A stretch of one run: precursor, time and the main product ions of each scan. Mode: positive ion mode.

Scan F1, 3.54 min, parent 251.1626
strong (>30%): 251.162
medium (5-30%): 125.096 93.070 133.101 123.081 175.112 85.065 151.112 233.153 99.044 107.086 109.065 95.086 105.070 147.117
weak (<5%): 81.070 149.096 135.080 169.122 119.086 157.101 99.081

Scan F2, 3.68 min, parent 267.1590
strong (>30%): 267.162 123.081 107.086 249.152 121.101 95.086 111.081 109.065 99.044 93.070 209.117 97.065 81.070 127.112 109.102 149.096 231.138 125.096 119.086 85.065 133.101 163.112

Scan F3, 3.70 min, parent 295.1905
strong (>30%): 97.065 125.096 123.081 109.065 107.086 95.086 93.070 99.044 127.075 153.091 111.081 209.117 81.070 277.184 295.193 167.107 133.103 159.117 121.101 109.101 119.086 149.096

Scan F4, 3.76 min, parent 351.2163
strong (>30%): 351.214
medium (5-30%): 99.044 125.096 333.205 209.117 123.081 107.086 93.070 149.096 109.065 95.087 293.174 183.101 167.107 119.087 135.081 189.128 315.200 133.101 101.060 153.091 111.081

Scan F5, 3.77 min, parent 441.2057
strong (>30%): 441.208
medium (5-30%): 125.096 211.094 197.078 267.124 107.086 99.044 109.065 123.080 81.070 95.050 253.104 93.070 95.086 135.082 153.091 109.101 83.050
weak (<5%): 121.101 111.081 189.114 97.065

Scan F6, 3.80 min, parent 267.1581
strong (>30%): 267.157 209.117
medium (5-30%): 123.081 107.086 249.148 95.086 121.101 99.044 93.070 81.070 109.065 109.101 85.065 111.081 231.138 125.096 191.107 119.087 99.081 97.065 133.103 145.101

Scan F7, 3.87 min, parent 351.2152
strong (>30%): 351.220
medium (5-30%): 99.044 123.081 107.086 95.086 109.066 125.098 93.070 81.070 121.103 209.120 119.086 333.211 149.098 133.101 111.081 183.104 85.065 137.096 165.091 95.050 97.065

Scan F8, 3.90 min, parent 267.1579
strong (>30%): 267.156
medium (5-30%): 95.086 209.117 123.081 249.148 107.086 99.044 121.101 81.070 125.096 109.065 231.137 233.153 93.070 109.102 85.065 191.109 133.101 119.086 137.096 97.065 111.081

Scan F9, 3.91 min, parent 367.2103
strong (>30%): 367.208 123.081 107.086 99.046 95.086 95.051 109.065 125.096 97.066 93.070 81.070 109.101 163.111 133.101 137.096 111.081 335.090 121.103 149.096
medium (5-30%): 165.091 119.086 151.112

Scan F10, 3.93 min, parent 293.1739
strong (>30%): 293.177 99.044 123.081 107.086 95.086 121.101 93.070 119.086 133.101 275.205 149.096 81.070
medium (5-30%): 105.070 99.081 109.065 147.119 275.168 127.112 155.107 109.101 125.096 135.080

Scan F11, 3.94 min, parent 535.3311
strong (>30%): 535.328
medium (5-30%): 137.060 125.096 477.283 309.166
weak (<5%): 419.244 107.086 517.320 123.080 109.065 121.101 93.070 95.086 335.182 99.044 109.102 149.096 95.050 97.065 135.080 251.125 81.070

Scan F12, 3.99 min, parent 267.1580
strong (>30%): 267.162 99.044 209.117 95.086 107.086 249.152 231.138 81.070 109.065 85.066 121.101 93.070 149.096 123.081 109.101 111.082 125.096
medium (5-30%): 119.087 191.109 99.081 97.065 133.101

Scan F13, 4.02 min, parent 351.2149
strong (>30%): 351.214
medium (5-30%): 95.086 123.081 99.044 107.086 109.065 121.101 93.070 125.096 81.070 85.065 149.096 135.080 133.101 137.096 111.081 109.101 333.210 119.086 147.117 105.070 97.065

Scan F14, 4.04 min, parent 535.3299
strong (>30%): 535.328
medium (5-30%): 125.096 137.060 107.086 335.183 517.320
weak (<5%): 477.283 123.081 419.241 401.217 99.044 95.049 163.112 93.070 95.086 133.101 97.102 109.065 111.081 109.101 97.065 149.096

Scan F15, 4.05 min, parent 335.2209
strong (>30%): 335.225 123.081 151.112 125.096 95.086 107.087 93.071 99.044 109.065 81.070 133.103 85.065 119.087 121.101 99.082 135.080 109.101 111.081 95.050
medium (5-30%): 149.096 125.060 153.093

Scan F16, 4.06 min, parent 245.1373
strong (>30%): 125.096 189.112 97.102 124.087
medium (5-30%): 83.086 107.086 171.102 227.131 115.076 109.101 81.071 135.081 97.065 79.055 153.091 190.115 126.101 95.086 93.070 121.103 145.101 143.107

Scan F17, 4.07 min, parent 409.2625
strong (>30%): 409.263 123.081 125.096 99.044 109.066 107.086 95.086 109.101 127.112 97.065 93.071 119.087 137.096 121.101 149.096 95.050 153.091
medium (5-30%): 145.101 83.050 101.060 111.082 85.065

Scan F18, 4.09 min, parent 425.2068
strong (>30%): 95.086 107.086 125.096 99.044 205.049 109.065 137.096 109.103 123.081 83.050 119.087 81.070 93.071 95.050 357.097 97.065 101.061 149.096 111.082 133.103 165.093 275.127

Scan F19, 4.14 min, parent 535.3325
strong (>30%): 535.328
medium (5-30%): 125.096 335.182 107.086 477.285 95.086 95.050 419.241 123.081 137.060 393.226 99.044 227.127 149.096 111.081 109.065 93.070
weak (<5%): 135.080 133.101 97.065 81.070 119.086

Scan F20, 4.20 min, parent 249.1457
strong (>30%): 93.070 107.086 121.065 233.153 123.081 95.086 133.101 135.080 153.093 109.103 145.103 81.070 119.086 121.101 109.065 147.117 95.050 105.071 131.086 125.097 149.098 99.045

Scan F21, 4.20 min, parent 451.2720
strong (>30%): 451.270
medium (5-30%): 125.096 137.060 107.086 123.081 95.086 99.044 109.101 81.070 93.070 109.065 227.128 165.091 133.101 111.081 351.213 121.101 97.065 119.086 163.111 135.080 433.257

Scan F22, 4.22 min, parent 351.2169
strong (>30%): 351.214
medium (5-30%): 107.086 95.087 123.081 93.071 125.098 109.101 81.070 99.044 109.065 121.103 111.082 133.101 147.117 165.091 119.087 149.096 333.206 151.112 85.065 137.096 135.082

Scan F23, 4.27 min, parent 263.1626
strong (>30%): 263.163 163.112 193.086 99.044 151.075 133.065 81.070
medium (5-30%): 107.086 123.044 205.122 95.050 109.066 109.102 95.087 121.103 119.086 145.101 135.081 93.071 133.103 123.081 175.075

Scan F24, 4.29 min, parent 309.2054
strong (>30%): 99.044 309.209 291.195 95.086 123.081 109.102 107.086 93.070 293.216 99.081 81.070 125.096 109.065 193.122 119.086 121.101 151.112 133.101 137.096 155.109
medium (5-30%): 135.080 149.098

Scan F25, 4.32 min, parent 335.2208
strong (>30%): 335.225
medium (5-30%): 107.086 123.081 125.096 95.086 317.215 81.070 93.070 109.101 127.077 121.101 109.065 151.112 119.086
weak (<5%): 99.046 135.080 133.103 111.081 85.066 147.117 163.112 105.070

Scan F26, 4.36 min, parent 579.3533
strong (>30%): 579.352
medium (5-30%): 125.098 463.265 437.251 107.086 184.073 95.087 363.214 123.081 99.045 213.115 97.102 521.310 189.114 109.065 121.101 111.082 81.071 109.103 83.087 95.050 227.131

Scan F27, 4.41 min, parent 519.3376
strong (>30%): 519.335
medium (5-30%): 125.096 107.086 95.086 149.096 184.073 461.293 109.065 119.085 121.101 93.070 123.081 109.101 99.045 95.049
weak (<5%): 227.127 133.101 81.070 111.081 97.065 83.050 501.327

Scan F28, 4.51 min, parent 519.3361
strong (>30%): 519.336
medium (5-30%): 107.086 125.096 95.086 81.070 93.070 99.044 109.101 109.065 123.081 149.096 121.101 461.294 133.101 163.111 95.050 83.050 97.102 111.081 159.117 135.080 119.086

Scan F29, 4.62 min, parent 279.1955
strong (>30%): 279.200 95.086 125.060 81.070 109.103 107.086 121.101 93.071 109.065 135.117 127.112 111.118 133.101 261.189 119.086 165.093 149.133 111.081 123.081 99.081 125.096 123.117

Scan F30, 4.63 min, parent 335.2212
strong (>30%): 335.225
medium (5-30%): 107.087 125.096 123.081 95.086 109.102 81.070 121.101 93.070 85.065 317.216 119.087 133.101 151.114 99.082 159.117 109.065 149.096 173.135 99.044 135.080 111.081

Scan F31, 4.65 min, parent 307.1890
strong (>30%): 93.070 135.081 147.117 153.091 107.086 289.221 127.112 95.086 207.138 109.102 119.086 189.127 121.101 83.086 81.071 133.101 291.200 123.081 191.107 145.101 105.070
medium (5-30%): 161.132

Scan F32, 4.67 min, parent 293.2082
strong (>30%): 95.086 151.112 107.086 81.070 109.101 93.070 121.101 123.081 275.205 125.096 99.081 163.112 119.086 133.103 149.098 277.220 137.096 165.093 95.050 277.184 135.117 111.081

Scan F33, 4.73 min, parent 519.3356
strong (>30%): 519.334
medium (5-30%): 125.096 107.086 95.086 109.102 81.070 93.070 99.044 121.101 95.049 133.101 97.065 153.091
weak (<5%): 123.080 149.096 119.086 109.065 111.081 161.096 97.102 83.086 135.080

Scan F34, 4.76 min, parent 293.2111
strong (>30%): 151.112 95.086 99.081 277.221 109.101 107.086 81.070 293.215 121.101 99.044 93.070 123.081 125.096 133.101 179.107 135.117 119.086 275.205 95.050 193.122 149.096 147.117

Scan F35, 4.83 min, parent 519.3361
strong (>30%): 519.333
medium (5-30%): 95.086 107.086 109.102 125.096 121.101 81.070 93.070 123.081 133.101 109.065 149.096 95.050
weak (<5%): 99.044 97.065 105.070 119.086 137.096 145.101 97.102 461.289 111.081

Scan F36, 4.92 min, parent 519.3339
strong (>30%): 519.332
medium (5-30%): 125.096 95.086 107.086 109.101 93.070 81.070 184.073 123.080 121.101
weak (<5%): 133.101 119.086 109.065 149.096 99.045 95.050 111.081 137.060 135.080 97.101 97.065 83.086

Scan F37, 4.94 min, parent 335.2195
strong (>30%): 335.219
medium (5-30%): 95.086 109.102 107.086 81.070 123.082 121.101 93.070 294.242 133.101 135.117
weak (<5%): 125.096 119.087 151.112 111.082 135.080 105.070 109.066 147.117 123.117 99.081 99.045

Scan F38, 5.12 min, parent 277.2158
strong (>30%): 93.070 107.086 135.117 95.086 121.101 81.070 109.101 79.055 133.101 149.132 105.070
medium (5-30%): 119.086 147.117 151.112 99.081 123.081 149.023 91.055 123.117 159.117 161.132 83.086

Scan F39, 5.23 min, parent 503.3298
strong (>30%): 125.096 107.086 227.127 95.086 109.101 81.070 89.060 93.070 83.086 121.101 111.081 97.103 127.112 245.142 189.115 123.081 201.151 97.065 121.065 123.118 175.099 99.081

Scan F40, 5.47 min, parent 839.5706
strong (>30%): 839.569
weak (<5%): 95.086 81.071 107.086 109.101 125.096 93.070 227.131 121.103 89.060 184.074 109.066 149.098 123.082 135.082 95.051 837.572 153.093 133.103 111.082 99.046 119.087

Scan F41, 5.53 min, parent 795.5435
strong (>30%): 795.543
weak (<5%): 95.086 107.087 184.073 81.070 125.096 109.101 89.061

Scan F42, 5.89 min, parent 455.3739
strong (>30%): 97.102 455.378 81.070 95.086 125.098 111.081 109.103 83.086 107.086 401.224 85.102 79.056 93.070 163.112 181.122
medium (5-30%): 123.119 135.117 121.101 137.133 199.133 345.161 85.066

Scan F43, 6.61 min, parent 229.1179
strong (>30%): 188.108 147.068 187.098 188.094
medium (5-30%): 189.114 148.089 149.082 147.081 106.040 122.071 110.072 190.108 163.100 161.084 146.073 202.112 109.077 81.046 134.073 97.077 214.112 124.088

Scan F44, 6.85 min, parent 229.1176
strong (>30%): 188.108 147.068 187.098
medium (5-30%): 188.094 189.114 106.040 148.089 147.081 149.082 122.071 161.082 110.072 134.072 163.100 190.111 148.075 173.084 146.073 81.046 202.112 95.087 112.088

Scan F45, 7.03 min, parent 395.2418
strong (>30%): 395.241 349.233
medium (5-30%): 350.244 303.234 349.195 206.120
weak (<5%): 112.088 90.978 331.183 85.077 107.087 304.080 110.072 104.045

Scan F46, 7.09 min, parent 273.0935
strong (>30%): 273.094
medium (5-30%): 165.010 174.011 150.104 110.073 201.165
weak (<5%): 232.071 136.088 112.088 230.143 109.077 111.081 203.145 176.008 255.215 97.066 122.072 149.098 161.083 188.095 216.127 145.102

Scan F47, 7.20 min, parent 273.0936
strong (>30%): 273.094
medium (5-30%): 150.104 174.011 110.072 167.007
weak (<5%): 148.089 201.166 232.071 165.009 122.072 111.081 109.102 124.088 230.141 233.076 97.066 176.008 112.088 203.146 135.082 175.099 97.077

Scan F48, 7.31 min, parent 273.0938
strong (>30%): 273.094
medium (5-30%): 150.105 124.089 165.011 201.167 174.010 111.082
weak (<5%): 122.072 95.062 230.142 110.072 149.084 97.066 146.999 232.159 111.092 109.077 148.088 188.095 232.071 149.097 98.073

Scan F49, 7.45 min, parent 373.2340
strong (>30%): 327.227 90.977
medium (5-30%): 328.231 373.237 327.193
weak (<5%): 80.949 279.262 329.246 293.832 147.128

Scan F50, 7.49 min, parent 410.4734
strong (>30%): 410.472
medium (5-30%): 343.228 107.968
weak (<5%): 90.978 344.229 357.238 80.949 283.834 367.275 97.128

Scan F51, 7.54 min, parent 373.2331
strong (>30%): 327.226 90.977
medium (5-30%): 328.230 373.237 327.192
weak (<5%): 310.233 244.188 370.868 287.285

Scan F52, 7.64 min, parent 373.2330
strong (>30%): 327.227 90.977
medium (5-30%): 373.237 328.230
weak (<5%): 310.049 80.949

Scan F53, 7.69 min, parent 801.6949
strong (>30%): 801.694
medium (5-30%): 226.954 81.071 523.481 545.459 90.978 546.469 85.102 158.966
weak (<5%): 95.087 117.092 307.691 352.936 229.903 97.102

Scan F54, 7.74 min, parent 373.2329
strong (>30%): 327.227 90.977
medium (5-30%): 373.237 80.948 328.231 327.192
weak (<5%): 238.910

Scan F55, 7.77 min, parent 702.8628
strong (>30%): 226.951 158.964 90.977
medium (5-30%): 362.926 294.938 430.914
weak (<5%): 227.955

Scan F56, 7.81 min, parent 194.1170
strong (>30%): 194.120 135.044 113.964 149.961 172.977 125.964
medium (5-30%): 131.951 131.974 155.975 126.972 119.951 143.975 83.930 85.946 102.949 167.972 140.951 144.982 178.991 103.956 118.943 153.959

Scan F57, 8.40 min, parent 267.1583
strong (>30%): 244.886 216.891 267.161
medium (5-30%): 234.905 209.120 220.909 95.087 215.897 249.151 245.888 188.898 99.045 220.888
weak (<5%): 243.892 192.914 81.071 121.102 250.152 153.093 197.014 123.082 226.878

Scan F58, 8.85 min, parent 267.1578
strong (>30%): 244.886 267.161 216.891 234.902
medium (5-30%): 209.120 249.151 220.907 191.109 197.014 107.087 81.071 248.903 231.140 99.045 119.086 149.098 173.098 95.087 245.888 101.061
weak (<5%): 243.891 215.026

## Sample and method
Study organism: Bike
Acquired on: Q Exactive
Preparation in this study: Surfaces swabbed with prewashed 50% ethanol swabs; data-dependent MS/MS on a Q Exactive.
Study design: The design has no defined comparison groups, and sample sites are only known from plate positions.
Extract: 50% ethanol swab
Setting: bike and helmet surfaces
Material: swab of bike, helmet or lock surface
Dataset: Wide MS Course Human Habitat Group 1
